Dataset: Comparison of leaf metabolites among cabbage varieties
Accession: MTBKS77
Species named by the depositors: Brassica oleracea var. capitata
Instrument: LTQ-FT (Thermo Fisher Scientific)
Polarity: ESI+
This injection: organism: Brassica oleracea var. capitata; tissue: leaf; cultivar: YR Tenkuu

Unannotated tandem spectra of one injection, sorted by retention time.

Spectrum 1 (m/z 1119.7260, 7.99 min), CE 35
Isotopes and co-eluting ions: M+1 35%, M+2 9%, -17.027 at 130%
strong (>30%): 603.6332 1034.1357

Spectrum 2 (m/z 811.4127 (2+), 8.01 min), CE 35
strong (>30%): 680.0914 736.6037
medium (5-30%): 665.7686 666.4787 681.1113 723.0139 737.4543 788.1489 793.1744 794.0726 1065.4272 1066.4956 1164.5627 1165.5470
weak (<5%): 722.2988 801.7784 1221.4775 1222.6401

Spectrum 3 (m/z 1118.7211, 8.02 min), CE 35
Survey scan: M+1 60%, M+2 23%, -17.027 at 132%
strong (>30%): 1021.0876

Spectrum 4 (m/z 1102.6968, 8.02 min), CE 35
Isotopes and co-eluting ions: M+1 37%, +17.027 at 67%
strong (>30%): 665.2631 666.3222 1084.6840
medium (5-30%): 339.1900 485.2270 486.3307 487.2934 504.2311 607.3219 608.3217 647.3467 648.3413 892.5082 893.4492 971.3562 1044.3540 1083.9045
weak (<5%): 746.5184 1043.3369

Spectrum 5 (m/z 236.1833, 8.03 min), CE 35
strong (>30%): 87.1214
medium (5-30%): 166.2096

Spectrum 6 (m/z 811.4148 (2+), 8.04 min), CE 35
strong (>30%): 680.0895 736.5814
medium (5-30%): 665.8463 666.5886 680.9473 723.0904 737.4575 788.1003 789.0104 793.7939 801.7081 1065.4607 1164.5363 1165.5088 1221.5486 1222.5598
weak (<5%): 722.3393 727.7173 994.4064 1066.5081

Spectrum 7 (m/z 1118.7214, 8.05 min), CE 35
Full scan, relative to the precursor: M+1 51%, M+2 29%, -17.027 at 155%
strong (>30%): 654.6653

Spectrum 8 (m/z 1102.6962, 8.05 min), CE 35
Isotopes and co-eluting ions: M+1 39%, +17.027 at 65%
strong (>30%): 647.2906 665.2384 666.3686 1084.5913
medium (5-30%): 339.2234 391.3077 485.3430 486.3320 607.2307 608.3300 648.3900 892.2834 893.4766 971.4578 1043.4412 1044.5129 1083.6267
weak (<5%): 504.2581 891.4263 970.5548

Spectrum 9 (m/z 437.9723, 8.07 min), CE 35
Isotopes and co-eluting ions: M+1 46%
strong (>30%): 394.0108
medium (5-30%): 419.9440

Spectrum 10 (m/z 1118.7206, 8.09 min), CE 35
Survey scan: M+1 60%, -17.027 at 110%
strong (>30%): 680.2842

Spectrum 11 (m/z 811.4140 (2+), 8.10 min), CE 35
strong (>30%): 680.1988 736.6854
medium (5-30%): 666.1755 681.0045 722.7597 737.4002 788.2868 789.1036 793.2513 794.0372 1066.5057 1164.4971 1165.5674 1166.5533 1222.4910
weak (<5%): 727.7967 1065.3997 1221.5588

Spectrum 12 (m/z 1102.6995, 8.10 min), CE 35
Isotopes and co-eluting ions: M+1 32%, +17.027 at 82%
strong (>30%): 665.3079 666.2911
medium (5-30%): 339.1149 485.2246 486.2653 504.2937 607.3103 608.3278 647.3466 648.3792 891.7186 892.5089 893.3032 971.5559 1043.3916 1044.5356 1083.5603 1084.6040
weak (<5%): 487.2034 970.4185

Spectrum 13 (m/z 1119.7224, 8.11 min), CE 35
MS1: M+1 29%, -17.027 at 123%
strong (>30%): 676.1273 1055.2102

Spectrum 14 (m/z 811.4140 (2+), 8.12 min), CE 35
strong (>30%): 679.8182 680.5283 736.3534 737.0255
medium (5-30%): 665.8846 666.5788 722.6644 723.6287 728.0771 788.1880 789.0633 793.1518 793.9547 801.7603 1065.4586 1066.4989 1164.5549 1165.6261 1221.5723 1222.5298
weak (<5%): 308.1770 994.4670 1166.5653

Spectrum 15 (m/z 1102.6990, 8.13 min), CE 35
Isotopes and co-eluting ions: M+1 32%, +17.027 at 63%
strong (>30%): 665.2203 666.3583 1084.6654
medium (5-30%): 339.1812 485.3847 486.2872 487.2592 504.2706 607.2988 608.3530 647.3169 648.2476 892.3912 893.3096 971.5209 989.5712 1043.5254 1044.4907 1083.4998
weak (<5%): 505.3603

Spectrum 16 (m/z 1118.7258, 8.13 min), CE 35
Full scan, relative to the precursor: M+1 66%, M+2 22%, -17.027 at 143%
strong (>30%): 666.1470

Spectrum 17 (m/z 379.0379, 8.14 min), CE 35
strong (>30%): 310.0201 310.9810

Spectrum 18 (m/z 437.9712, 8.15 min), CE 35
strong (>30%): 393.9424
medium (5-30%): 420.0151

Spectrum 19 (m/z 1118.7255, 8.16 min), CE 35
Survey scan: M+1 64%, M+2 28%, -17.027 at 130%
strong (>30%): 648.2288

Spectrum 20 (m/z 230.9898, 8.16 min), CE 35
strong (>30%): 140.0740 159.0999 185.1758 189.0571 213.1597 214.1459
medium (5-30%): 101.8579 115.0680 141.1040 149.0102 154.9842 157.0255 169.2125 173.1159 175.1059 186.0721 190.1550 196.1594 199.1074 202.1889 203.1223 215.1076
weak (<5%): 187.1971

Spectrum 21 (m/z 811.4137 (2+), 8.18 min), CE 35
strong (>30%): 680.1806 736.4670 737.1030 788.3419
medium (5-30%): 665.7993 666.6646 680.9597 722.7362 723.4205 728.0662 789.0756 793.5396 801.8517 995.5244 1065.5040 1066.4894 1164.5696 1165.5719 1166.5502 1221.5439 1222.5844
weak (<5%): 794.5717

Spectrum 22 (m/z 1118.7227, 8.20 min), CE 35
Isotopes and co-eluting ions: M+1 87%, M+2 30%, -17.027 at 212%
strong (>30%): 851.6348

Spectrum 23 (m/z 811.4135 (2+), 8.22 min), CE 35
strong (>30%): 680.1658 736.7072
medium (5-30%): 666.2153 680.9189 722.8130 727.9766 737.4886 788.2629 788.9691 793.6938 1066.5098 1164.5602 1165.5930 1166.5408 1222.5443
weak (<5%): 723.7376 801.9431

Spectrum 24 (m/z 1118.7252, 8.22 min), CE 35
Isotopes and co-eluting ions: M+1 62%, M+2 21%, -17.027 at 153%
strong (>30%): 648.2947

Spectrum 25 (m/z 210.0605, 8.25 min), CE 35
strong (>30%): 192.8984
weak (<5%): 175.0217

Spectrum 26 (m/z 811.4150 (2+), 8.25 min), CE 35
strong (>30%): 679.8267 680.5154 736.3205 737.0115
medium (5-30%): 666.0658 722.6039 723.4829 728.1829 788.1118 789.0150 793.0453 793.8661 801.8509 994.4562 1065.4802 1066.5073 1164.5321 1165.5918 1166.5696 1221.5109 1222.5840
weak (<5%): 308.2029 738.0250 995.4849

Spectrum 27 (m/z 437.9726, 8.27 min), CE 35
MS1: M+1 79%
strong (>30%): 393.9172
medium (5-30%): 420.0307

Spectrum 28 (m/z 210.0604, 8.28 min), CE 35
strong (>30%): 192.9207
medium (5-30%): 175.0679

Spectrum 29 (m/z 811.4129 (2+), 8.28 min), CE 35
strong (>30%): 680.1622 736.6542 737.3664
medium (5-30%): 666.1616 680.9611 722.8311 723.4996 728.1180 787.8978 788.5833 793.2360 794.0750 801.7673 1065.5090 1066.5299 1164.4840 1165.5862 1221.6177 1222.5852
weak (<5%): 439.3567 994.5137 1166.5924

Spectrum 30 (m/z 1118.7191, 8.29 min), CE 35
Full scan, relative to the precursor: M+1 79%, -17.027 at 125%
strong (>30%): 1100.7389

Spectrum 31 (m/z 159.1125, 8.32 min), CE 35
strong (>30%): 141.0680
medium (5-30%): 131.1489
weak (<5%): 96.9840 113.1503 114.0812 115.1404 117.1110

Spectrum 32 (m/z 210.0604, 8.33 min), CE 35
strong (>30%): 192.9262
medium (5-30%): 175.0335

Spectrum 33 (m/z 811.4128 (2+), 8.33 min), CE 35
strong (>30%): 680.3543 736.7354 737.4781
medium (5-30%): 666.5574 722.7484 723.4883 728.5482 788.3315 789.0502 793.6783 1066.4966 1164.5437 1165.5388 1222.7029
weak (<5%): 665.8289 1065.5460 1166.6765 1221.7349

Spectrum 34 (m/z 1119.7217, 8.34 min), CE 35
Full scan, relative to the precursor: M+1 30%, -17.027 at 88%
strong (>30%): 1086.8889

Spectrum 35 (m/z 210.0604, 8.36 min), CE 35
strong (>30%): 192.9163
medium (5-30%): 174.9733

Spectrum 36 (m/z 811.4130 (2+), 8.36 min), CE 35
strong (>30%): 680.0456 736.5908
medium (5-30%): 665.7684 666.4996 681.0084 722.6218 737.4781 788.1329 793.5140 801.7518 1065.5520 1164.5083 1165.5493 1221.5811
weak (<5%): 1222.6106

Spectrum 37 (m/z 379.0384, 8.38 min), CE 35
strong (>30%): 309.9983 310.9413

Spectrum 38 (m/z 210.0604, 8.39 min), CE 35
strong (>30%): 192.9936
medium (5-30%): 174.9472

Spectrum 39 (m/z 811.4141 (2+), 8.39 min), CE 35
strong (>30%): 680.2641 736.7439 737.4789
medium (5-30%): 666.2282 681.0128 722.7314 728.1124 788.3130 789.0333 793.6297 802.0335 1065.5244 1066.5220 1164.4891 1165.5981 1166.6689 1221.4255 1222.5164
weak (<5%): 723.4985 995.4363

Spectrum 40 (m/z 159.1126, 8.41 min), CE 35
strong (>30%): 141.0399 142.1290
medium (5-30%): 96.9565 114.0808 114.9798 117.0664 131.0119 150.0807
